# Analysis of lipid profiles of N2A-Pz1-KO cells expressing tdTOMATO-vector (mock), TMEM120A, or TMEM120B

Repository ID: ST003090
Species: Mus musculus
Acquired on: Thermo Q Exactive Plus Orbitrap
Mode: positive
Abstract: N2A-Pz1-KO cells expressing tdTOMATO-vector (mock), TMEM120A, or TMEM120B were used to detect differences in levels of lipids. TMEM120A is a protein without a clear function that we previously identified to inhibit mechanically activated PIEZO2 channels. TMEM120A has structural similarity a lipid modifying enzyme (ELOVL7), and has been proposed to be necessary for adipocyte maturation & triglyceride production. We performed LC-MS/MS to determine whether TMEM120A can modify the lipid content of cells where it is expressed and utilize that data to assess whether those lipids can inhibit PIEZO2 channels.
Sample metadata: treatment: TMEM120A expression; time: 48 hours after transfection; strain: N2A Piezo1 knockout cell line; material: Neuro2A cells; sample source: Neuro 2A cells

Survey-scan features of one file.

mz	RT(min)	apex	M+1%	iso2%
613.5759	15.01	5.1e5	-	-
703.6631	15.01	3.6e5	-	-
560.5762	15.01	3.3e5	42	-
1178.1713	15.01	2.0e5	78	-
844.7136	15.01	2.0e5	-	-
818.6984	15.01	1.5e5	-	-
576.5065	15.01	1.2e5	-	-
907.7543	15.01	1.1e5	-	-
642.6383	15.01	1.0e5	-	-
635.5578	15.02	6.1e5	-	-
700.6805	15.02	4.3e5	-	-
737.7486	15.02	4.0e5	-	-
1071.5831	15.02	1.5e5	-	-
695.7013	15.02	1.0e5	-	-
876.7215	15.03	1.1e5	-	-
784.7015	15.03	8.1e4	-	-
586.5761	15.04	3.5e5	-	-
714.6963	15.04	2.8e5	51	-
650.6080	15.04	2.3e5	-	-
595.5656	15.04	1.3e5	-	-
819.7023	15.04	9.3e4	-	-
849.7035	15.04	1.7e5	44	-
707.6152	15.04	1.7e5	-	-
677.6626	15.04	1.3e5	-	-
550.6282	15.04	9.2e4	-	-
973.8297	15.04	9.0e4	-	-
751.7643	15.05	4.4e5	-	-
674.6075	15.05	3.1e5	55	-
728.6761	15.05	2.2e5	48	-
542.5140	15.05	1.9e5	-	-
601.5185	15.05	1.7e5	-	-
618.6026	15.05	9.5e4	-	-
713.6836	15.05	7.4e4	-	-
636.5617	15.06	3.0e5	-	-
880.6775	15.06	1.4e5	-	-
680.6178	15.06	1.4e5	-	-
857.6829	15.06	1.2e5	-	-
638.6073	15.06	9.6e4	-	-
540.4772	15.07	2.9e5	-	-
661.5733	15.07	2.5e5	-	-
1044.8558	15.07	2.4e5	66	26
676.6590	15.07	2.4e5	-	-
738.7523	15.07	2.2e5	-	-
701.6839	15.07	1.7e5	-	-
1148.1611	15.07	1.7e5	72	-
634.6504	15.07	1.2e5	-	-
770.6863	15.07	8.6e4	-	-
786.6813	15.08	3.3e5	50	-
551.5505	15.08	2.4e5	-	-
632.5605	15.08	1.8e5	43	-
712.6809	15.08	1.6e5	-	-
649.6106	15.09	2.9e5	-	-
670.6700	15.09	2.6e5	-	-
772.6659	15.09	1.7e5	-	-
667.6216	15.09	1.2e5	-	-
651.6119	15.09	1.2e5	-	-
603.6016	15.09	1.1e5	-	-
688.6228	15.09	8.6e4	-	-
584.5244	15.09	7.3e4	-	-
860.7093	15.10	2.4e5	59	-
726.6962	15.10	2.4e5	45	-
664.6595	15.10	1.5e5	-	-
416.3730	15.10	9.6e4	-	-
681.6211	15.10	9.5e4	-	-
609.4845	15.10	8.6e4	-	-
664.6021	15.10	8.0e4	-	-
647.5579	15.11	3.1e5	41	-
726.6600	15.11	2.2e5	62	-
625.9676	15.11	1.8e5	-	-
621.9732	15.11	1.7e5	-	-
388.3416	15.11	1.4e5	-	-
552.5540	15.11	1.1e5	-	-
586.5912	15.11	1.0e5	-	-
712.6442	15.11	9.4e4	-	-
731.6581	15.11	7.9e4	-	-
605.5330	15.11	7.1e5	20	-
370.2008	15.11	3.8e5	-	-
924.7411	15.11	3.0e5	-	-
671.6733	15.11	1.3e5	-	-
817.6865	15.11	1.2e5	-	-
658.6233	15.11	1.1e5	-	-
838.7123	15.11	1.1e5	-	-
812.7327	15.11	1.1e5	-	-
791.6714	15.11	8.9e4	-	-
854.6973	15.11	8.3e4	-	-
541.4806	15.12	9.7e4	-	-
648.6072	15.13	5.2e5	-	-
656.5813	15.13	4.3e5	-	-
887.7284	15.13	3.0e5	-	-
620.5759	15.13	3.0e5	-	-
673.5733	15.13	2.2e5	-	-
625.5764	15.13	1.9e5	-	-
730.6550	15.13	1.5e5	-	-
672.6496	15.13	1.2e5	-	-
967.8192	15.13	1.2e5	-	-
773.6688	15.13	1.2e5	-	-
684.6857	15.13	1.1e5	-	-
722.6654	15.13	1.1e5	-	-
752.6755	15.13	1.0e5	-	-
845.7168	15.13	1.0e5	-	-
